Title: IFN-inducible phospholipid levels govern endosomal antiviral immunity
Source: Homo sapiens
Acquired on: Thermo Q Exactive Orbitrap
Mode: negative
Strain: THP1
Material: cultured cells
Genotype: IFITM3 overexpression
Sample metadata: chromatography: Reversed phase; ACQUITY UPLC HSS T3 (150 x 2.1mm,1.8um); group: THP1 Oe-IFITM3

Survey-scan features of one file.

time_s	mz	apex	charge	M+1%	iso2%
33	199.1090	5.0e3	-	-	-
33	459.9197	4.4e3	-	-	-
33	218.9995	4.3e3	-	-	-
34	157.9006	4.6e3	-	-	-
34	365.9329	4.2e3	-	-	-
34	305.0244	5.8e3	-	-	-
35	241.0730	5.4e3	-	-	-
36	255.2469	5.4e3	-	-	-
37	251.2026	5.4e3	-	-	-
38	387.0277	5.6e3	-	-	-
38	223.1093	4.7e3	-	-	-
38	198.0886	4.5e3	-	-	-
39	232.1098	4.5e3	-	-	-
39	244.1211	4.3e3	-	-	-
40	222.0889	4.8e3	-	-	-
40	233.1050	4.6e3	-	-	-
40	210.8491	4.6e3	-	-	-
40	237.9719	4.2e3	-	-	-
40	206.9064	4.1e3	-	-	-
41	153.1028	3.0e4	-	-	-
41	369.1605	4.3e3	-	-	-
42	255.2474	5.9e3	-	-	-
43	480.9871	5.1e3	-	-	-
44	255.1612	5.6e3	-	-	-
44	153.0553	5.4e3	-	-	-
44	175.9622	4.8e3	-	-	-
44	253.1456	4.4e3	-	-	-
45	318.9754	4.2e3	-	-	-
45	231.1356	6.0e3	-	-	-
45	186.0783	4.7e3	-	-	-
45	308.1631	4.3e3	-	-	-
45	164.0713	4.1e3	-	-	-
46	397.8750	5.1e3	-	-	-
46	186.1136	4.9e3	-	-	-
47	241.0729	4.9e3	-	-	-
47	153.1029	3.6e4	-	-	-
47	255.2478	5.8e3	-	-	-
47	204.9406	4.5e3	-	-	-
47	225.1138	4.2e3	-	-	-
47	249.1504	4.2e3	-	-	-
